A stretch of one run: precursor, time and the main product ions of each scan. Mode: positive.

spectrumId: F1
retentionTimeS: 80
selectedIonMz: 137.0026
Mz: [77.988,78.069,78.992,86.001,86.992,87.031,87.995,95.010,95.982,95.997,97.006,99.007,104.014,116.006]
RelativeIntensity: [35,8,8,27,100,7,8,83,14,57,18,11,39,28]

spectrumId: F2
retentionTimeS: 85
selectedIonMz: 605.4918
Mz: [137.923,152.949,170.958,172.956,173.947,188.968,247.933,321.920,545.488,545.990,546.480,547.501,566.491,575.487]
RelativeIntensity: [13,34,100,12,15,31,16,7,81,28,7,9,8,14]

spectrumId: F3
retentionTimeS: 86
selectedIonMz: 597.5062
Mz: [136.973,154.987,170.959,250.918,256.949,386.457,498.994,507.499,507.986,519.490,528.497,528.999,529.489,565.957]
RelativeIntensity: [19,22,11,8,10,8,10,17,7,20,100,11,11,11]

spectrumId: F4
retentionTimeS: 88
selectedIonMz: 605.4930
Mz: [95.010,150.951,152.947,153.944,155.935,168.964,170.958,173.942,188.968,545.490,545.990,565.965,566.485,575.486]
RelativeIntensity: [9,10,62,9,28,9,100,8,14,92,32,12,9,14]

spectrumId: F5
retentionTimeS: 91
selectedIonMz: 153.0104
Mz: [78.995,79.021,97.008,101.014,104.996,108.988,110.018,118.017,122.970,123.008,139.001,140.978,141.017,141.989]
RelativeIntensity: [30,12,100,18,8,10,8,13,8,28,7,20,14,12]

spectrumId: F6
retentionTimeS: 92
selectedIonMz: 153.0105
Mz: [78.995,79.019,90.979,97.008,101.014,104.997,108.987,109.010,118.019,123.008,132.014,138.998,140.979,141.014]
RelativeIntensity: [69,18,20,100,74,40,28,19,23,74,23,34,51,59]

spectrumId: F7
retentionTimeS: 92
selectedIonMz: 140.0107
Mz: [78.993,80.990,88.992,96.968,97.008,99.004,101.992,106.008,108.987,109.012,110.010,115.022,124.966,127.955]
RelativeIntensity: [37,8,10,13,100,57,24,16,13,34,16,11,28,8]

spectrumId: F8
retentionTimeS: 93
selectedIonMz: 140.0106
Mz: [78.995,79.023,81.055,88.994,97.008,99.002,101.994,104.973,108.994,109.974,110.008,119.016,120.989,125.975]
RelativeIntensity: [51,9,7,7,100,56,10,15,8,8,10,15,7,12]

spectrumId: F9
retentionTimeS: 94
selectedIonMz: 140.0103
Mz: [78.995,79.981,80.004,80.992,85.967,88.992,97.009,99.003,106.936,117.014,118.018,118.990,124.964,140.009]
RelativeIntensity: [88,13,13,30,14,25,96,100,11,13,15,16,21,13]

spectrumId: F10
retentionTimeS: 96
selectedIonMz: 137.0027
Mz: [72.938,77.987,86.002,86.992,87.926,87.984,91.987,95.010,95.998,104.014,107.001,108.009,116.006,125.015]
RelativeIntensity: [4,25,24,63,5,5,4,100,50,48,9,5,17,4]

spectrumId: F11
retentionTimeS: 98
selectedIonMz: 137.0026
Mz: [76.996,77.987,86.003,86.992,87.996,95.009,95.999,97.005,100.936,102.953,104.015,105.002,108.011,116.003]
RelativeIntensity: [7,31,42,58,8,100,78,14,5,9,53,5,8,8]

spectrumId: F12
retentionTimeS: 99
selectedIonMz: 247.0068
Mz: [90.903,125.000,126.924,140.997,143.013,143.983,153.895,159.008,168.919,168.991,171.905,186.929,187.001,189.915]
RelativeIntensity: [15,24,7,19,63,28,29,100,21,39,36,54,82,7]

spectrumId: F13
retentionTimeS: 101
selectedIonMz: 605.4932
Mz: [137.924,150.951,152.947,155.933,170.959,173.945,188.968,536.486,545.487,545.995,546.486,566.486,566.989,575.484]
RelativeIntensity: [18,14,41,21,100,20,44,12,100,13,20,11,17,25]

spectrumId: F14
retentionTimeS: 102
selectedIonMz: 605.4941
Mz: [123.992,137.922,150.951,152.947,153.951,155.933,170.957,188.970,247.927,536.499,545.488,545.991,546.486,575.488]
RelativeIntensity: [5,10,8,59,8,9,100,15,11,6,40,13,8,8]

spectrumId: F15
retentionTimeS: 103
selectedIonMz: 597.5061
Mz: [154.987,170.959,172.991,418.504,442.482,451.494,472.493,498.502,507.498,519.490,528.499,529.006,537.515,545.950]
RelativeIntensity: [15,10,9,7,10,10,10,25,7,15,100,7,8,11]

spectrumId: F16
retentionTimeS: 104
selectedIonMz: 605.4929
Mz: [152.948,155.937,168.962,170.959,171.959,188.969,321.928,545.488,545.994,546.491,565.958,566.470,566.977,575.485]
RelativeIntensity: [44,14,12,100,9,25,15,69,35,9,10,9,9,22]

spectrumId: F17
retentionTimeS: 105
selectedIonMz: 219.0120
Mz: [79.019,91.057,99.005,103.976,118.074,140.996,143.935,143.984,148.116,158.952,159.009,160.943,161.003,219.011]
RelativeIntensity: [4,3,5,3,4,3,2,37,2,5,100,3,4,14]

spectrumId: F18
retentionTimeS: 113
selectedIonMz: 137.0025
Mz: [77.001,77.985,86.004,86.991,87.994,91.902,95.009,95.997,97.005,104.015,105.006,107.990,116.006,125.010]
RelativeIntensity: [5,21,17,60,5,5,100,48,6,31,5,6,22,7]

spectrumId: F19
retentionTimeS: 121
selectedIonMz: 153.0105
Mz: [78.997,79.021,92.947,97.007,104.994,108.989,109.012,110.020,114.992,118.018,122.969,123.010,140.977,141.017]
RelativeIntensity: [21,7,7,100,9,22,19,15,8,30,14,28,17,27]

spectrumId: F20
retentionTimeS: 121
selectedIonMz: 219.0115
Mz: [97.008,117.015,125.971,129.008,140.997,141.989,143.926,143.984,144.973,145.976,157.012,158.955,159.007,219.011]
RelativeIntensity: [6,4,5,4,18,10,5,37,6,6,4,18,100,7]

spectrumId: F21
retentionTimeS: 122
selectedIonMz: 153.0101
Mz: [78.995,88.991,90.948,97.008,101.015,104.958,104.992,109.011,110.020,120.986,122.971,123.008,140.980,141.015]
RelativeIntensity: [43,16,13,100,32,16,15,40,17,12,14,25,52,20]

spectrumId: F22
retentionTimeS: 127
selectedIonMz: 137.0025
Mz: [69.988,70.979,73.979,76.996,77.985,80.010,86.003,86.058,86.992,87.925,95.009,95.999,99.006,104.014]
RelativeIntensity: [4,5,3,6,22,5,27,3,100,5,69,78,6,54]

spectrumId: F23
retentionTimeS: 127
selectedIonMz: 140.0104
Mz: [76.966,78.997,88.991,97.008,99.004,104.964,110.006,117.014,119.016,122.949,124.966,125.002,125.963,127.951]
RelativeIntensity: [7,12,14,69,100,8,8,16,12,9,12,15,9,13]

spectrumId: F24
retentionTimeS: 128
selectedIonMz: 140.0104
Mz: [78.995,96.989,97.009,97.989,99.002,107.943,112.004,118.017,119.014,123.977,124.966,124.988,126.950,131.995]
RelativeIntensity: [46,9,100,8,45,13,11,9,11,19,41,7,7,9]

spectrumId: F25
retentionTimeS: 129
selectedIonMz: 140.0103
Mz: [76.966,78.999,80.990,97.008,99.002,117.013,119.017,120.989,124.965,125.005,125.960,125.976,130.156,134.959]
RelativeIntensity: [8,24,8,100,78,26,16,7,22,14,10,17,7,7]

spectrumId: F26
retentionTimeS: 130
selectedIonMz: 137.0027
Mz: [71.942,76.998,77.987,86.002,86.993,95.009,95.996,97.006,104.015,105.002,109.988,116.004,118.000,125.013]
RelativeIntensity: [6,12,16,18,49,100,64,10,47,5,9,20,11,19]

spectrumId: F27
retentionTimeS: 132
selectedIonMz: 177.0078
Mz: [86.003,86.995,87.996,91.054,95.009,96.007,97.004,104.014,105.013,116.006,117.005,118.002,125.013,147.007]
RelativeIntensity: [40,13,11,9,100,36,15,63,11,25,23,15,16,12]

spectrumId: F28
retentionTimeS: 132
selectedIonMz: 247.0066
Mz: [90.902,125.001,125.972,126.926,140.995,143.012,143.986,153.894,159.007,168.918,168.992,171.904,186.928,187.002]
RelativeIntensity: [26,33,11,11,11,73,32,53,100,44,50,64,96,100]

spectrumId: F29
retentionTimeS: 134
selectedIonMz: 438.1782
Mz: [79.054,91.053,105.070,110.058,129.074,141.069,150.830,160.082,161.097,285.114,292.153,336.147,360.090,438.176]
RelativeIntensity: [4,7,5,4,5,4,3,4,3,3,23,14,3,100]

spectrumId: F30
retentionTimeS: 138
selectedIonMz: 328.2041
Mz: [96.081,110.095,129.921,159.005,160.077,168.963,187.086,189.925,195.066,201.105,210.913,215.123,216.115,328.204]
RelativeIntensity: [4,5,4,5,16,5,10,9,4,10,5,10,4,100]

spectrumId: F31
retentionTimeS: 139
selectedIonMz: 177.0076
Mz: [86.002,86.994,87.998,95.009,96.007,97.001,104.015,105.013,116.006,117.006,118.000,125.011,146.010,147.007]
RelativeIntensity: [27,10,9,100,28,6,56,16,25,14,10,6,7,12]

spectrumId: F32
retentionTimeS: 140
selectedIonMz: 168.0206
Mz: [91.986,92.984,99.012,100.000,100.996,101.998,108.017,109.007,110.012,111.004,120.984,138.020,138.991,151.998]
RelativeIntensity: [20,15,14,87,32,100,69,73,20,23,14,32,13,20]

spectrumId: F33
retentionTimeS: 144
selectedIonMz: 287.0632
Mz: [79.019,134.982,141.067,142.081,152.988,169.102,171.001,185.048,235.063,237.015,247.066,259.063,271.063,287.063]
RelativeIntensity: [100,62,54,48,98,42,49,57,46,43,63,45,40,40]

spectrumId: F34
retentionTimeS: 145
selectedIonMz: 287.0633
Mz: [79.018,128.061,129.072,131.084,134.979,143.094,152.067,152.989,157.105,171.001,184.046,195.017,213.033,271.061]
RelativeIntensity: [51,26,42,28,41,33,43,100,35,55,29,26,31,37]

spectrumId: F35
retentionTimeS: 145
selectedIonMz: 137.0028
Mz: [76.996,77.987,78.010,86.003,86.992,87.998,95.009,95.974,96.000,97.009,99.000,104.014,105.007,116.007]
RelativeIntensity: [6,13,5,35,71,8,100,4,48,6,3,35,7,4]

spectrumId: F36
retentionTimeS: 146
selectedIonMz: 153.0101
Mz: [74.929,78.997,79.022,88.993,90.976,97.007,104.995,108.986,109.012,110.018,123.009,140.980,141.016,141.992]
RelativeIntensity: [15,30,20,28,19,100,19,17,15,43,19,46,17,16]

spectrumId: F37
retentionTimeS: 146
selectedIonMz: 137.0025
Mz: [74.013,77.986,78.009,79.019,86.003,86.992,87.927,87.996,94.981,95.009,95.999,104.013,116.005,125.012]
RelativeIntensity: [6,26,6,5,23,100,9,7,7,87,79,27,16,6]

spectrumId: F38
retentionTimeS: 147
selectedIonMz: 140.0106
Mz: [77.961,78.994,88.003,88.990,90.977,97.006,99.002,101.005,109.976,116.997,119.018,124.967,129.970,131.994]
RelativeIntensity: [20,54,21,33,21,100,90,20,17,18,22,25,32,19]

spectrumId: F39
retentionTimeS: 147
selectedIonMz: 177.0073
Mz: [76.997,86.002,86.999,87.997,95.009,96.007,97.005,104.014,105.012,116.006,117.004,118.000,125.012,147.009]
RelativeIntensity: [6,27,15,5,100,36,11,48,13,23,25,9,13,9]

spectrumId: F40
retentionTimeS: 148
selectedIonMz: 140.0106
Mz: [76.961,78.996,80.990,88.989,90.989,95.942,97.010,99.002,109.938,110.011,119.017,124.965,125.979,127.951]
RelativeIntensity: [17,44,44,76,38,16,57,100,16,21,48,73,15,15]

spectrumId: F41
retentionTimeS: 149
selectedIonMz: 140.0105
Mz: [71.976,78.997,80.991,88.991,97.007,99.004,107.946,109.988,117.018,119.014,124.963,125.003,126.978,131.995]
RelativeIntensity: [12,41,37,23,100,67,9,16,16,10,29,12,17,10]

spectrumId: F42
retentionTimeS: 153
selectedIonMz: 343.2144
Mz: [79.053,97.064,105.070,119.088,121.065,142.950,147.081,203.145,204.952,221.153,231.138,249.149,289.180,307.194]
RelativeIntensity: [23,20,36,33,24,26,17,63,21,100,30,65,45,18]

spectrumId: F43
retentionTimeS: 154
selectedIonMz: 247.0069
Mz: [90.903,125.002,140.995,143.012,143.984,153.894,159.008,168.917,168.992,171.906,186.931,187.002,189.915,204.942]
RelativeIntensity: [9,14,20,43,36,18,100,27,19,31,39,52,7,6]

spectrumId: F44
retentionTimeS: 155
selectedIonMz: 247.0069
Mz: [90.901,108.912,125.003,140.996,143.013,143.985,153.895,159.008,168.919,168.992,171.904,186.929,187.003,189.912]
RelativeIntensity: [17,9,22,21,22,25,30,100,30,27,27,54,58,15]

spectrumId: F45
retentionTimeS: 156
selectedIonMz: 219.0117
Mz: [97.007,99.001,125.975,141.000,143.931,143.984,145.979,153.922,155.037,158.955,159.007,161.002,177.016,219.012]
RelativeIntensity: [9,6,8,18,16,33,8,9,7,15,100,12,7,8]

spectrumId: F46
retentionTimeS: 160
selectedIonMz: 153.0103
Mz: [78.971,78.994,90.980,97.008,100.943,101.014,104.993,106.980,110.019,118.015,123.006,132.012,140.978,141.016]
RelativeIntensity: [8,19,13,100,10,26,26,10,21,36,14,8,28,29]

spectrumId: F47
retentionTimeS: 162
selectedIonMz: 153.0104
Mz: [78.996,90.974,97.008,102.020,104.995,108.990,109.012,110.017,119.098,122.969,123.009,125.001,140.981,141.986]
RelativeIntensity: [16,15,100,15,26,12,13,18,19,24,14,10,47,17]

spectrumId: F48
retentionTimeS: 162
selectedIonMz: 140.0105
Mz: [78.007,78.996,80.994,93.984,97.008,99.003,106.015,106.953,124.964,124.998,125.975,127.957,127.987,134.961]
RelativeIntensity: [8,13,26,8,100,38,13,11,23,23,29,8,11,10]

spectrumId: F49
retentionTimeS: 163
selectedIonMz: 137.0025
Mz: [74.012,76.996,77.987,86.002,86.992,95.009,95.999,97.005,99.006,104.015,105.013,107.991,116.005,125.010]
RelativeIntensity: [7,8,33,26,60,100,79,5,9,66,4,5,12,21]

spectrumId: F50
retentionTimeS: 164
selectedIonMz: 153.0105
Mz: [74.931,78.995,92.009,97.008,101.015,104.992,110.021,114.004,118.016,123.009,140.976,141.017,141.962,141.989]
RelativeIntensity: [36,31,31,100,48,29,29,29,63,31,26,29,26,64]

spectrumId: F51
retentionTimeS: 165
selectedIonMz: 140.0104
Mz: [78.996,80.992,90.983,97.006,99.004,101.995,104.996,117.012,118.995,120.978,124.966,125.005,125.973,140.009]
RelativeIntensity: [67,30,24,100,90,30,22,23,13,24,24,36,32,17]

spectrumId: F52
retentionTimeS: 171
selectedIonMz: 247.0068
Mz: [90.903,108.917,125.001,140.995,143.012,143.984,153.894,159.007,168.919,168.992,171.905,186.929,187.003,189.915]
RelativeIntensity: [6,6,14,17,39,46,19,100,18,16,39,59,38,17]

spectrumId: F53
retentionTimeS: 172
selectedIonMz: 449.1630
Mz: [91.051,107.047,120.058,121.066,135.046,151.041,223.079,224.082,239.108,240.113,257.118,273.187,389.138,407.149]
RelativeIntensity: [14,15,20,54,10,71,10,18,84,10,100,11,9,42]

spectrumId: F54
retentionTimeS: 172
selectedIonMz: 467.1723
Mz: [97.030,117.070,121.065,135.044,138.055,144.067,151.040,224.078,239.051,239.108,240.114,257.118,258.126,407.150]
RelativeIntensity: [8,7,26,9,11,7,10,9,6,59,13,100,10,15]

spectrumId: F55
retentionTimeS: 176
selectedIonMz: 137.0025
Mz: [76.996,77.987,86.003,86.992,90.000,95.009,95.999,97.003,99.004,102.951,104.014,116.006,116.995,125.011]
RelativeIntensity: [7,37,46,100,5,92,99,22,17,12,27,12,7,12]

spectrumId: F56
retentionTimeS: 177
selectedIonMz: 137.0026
Mz: [77.985,78.996,86.002,86.964,86.991,95.009,95.999,99.005,102.954,104.015,116.006,117.999,118.994,125.009]
RelativeIntensity: [18,7,32,5,45,100,62,9,6,45,8,9,5,7]

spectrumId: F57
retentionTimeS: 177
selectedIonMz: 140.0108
Mz: [78.959,78.993,80.991,97.007,99.004,104.971,109.004,110.009,119.013,120.954,122.981,124.963,125.004,125.975]
RelativeIntensity: [16,41,24,100,46,19,23,19,18,37,26,43,18,39]

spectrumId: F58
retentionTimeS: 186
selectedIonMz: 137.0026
Mz: [74.011,77.986,86.002,86.992,87.993,95.009,95.999,96.998,97.997,99.010,102.954,104.014,116.007,125.010]
RelativeIntensity: [5,36,28,92,5,100,69,4,5,5,5,44,30,22]

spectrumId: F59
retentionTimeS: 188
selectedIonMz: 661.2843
Mz: [95.086,119.086,121.101,145.100,177.009,219.019,231.017,237.032,279.037,335.031,395.051,411.076,437.341,455.351]
RelativeIntensity: [39,43,32,37,36,45,38,91,96,36,54,34,100,40]

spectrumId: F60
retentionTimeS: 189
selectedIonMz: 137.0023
Mz: [77.987,86.003,86.021,86.076,86.992,87.990,95.009,95.999,99.082,102.954,104.015,109.986,116.006,120.012]
RelativeIntensity: [22,27,4,5,77,5,100,58,6,11,29,7,24,5]

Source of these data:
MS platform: Maxis II HD Bruker q-TOF
Preparation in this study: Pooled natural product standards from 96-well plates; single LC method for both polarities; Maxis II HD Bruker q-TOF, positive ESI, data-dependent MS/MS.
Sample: run type: standard
Study: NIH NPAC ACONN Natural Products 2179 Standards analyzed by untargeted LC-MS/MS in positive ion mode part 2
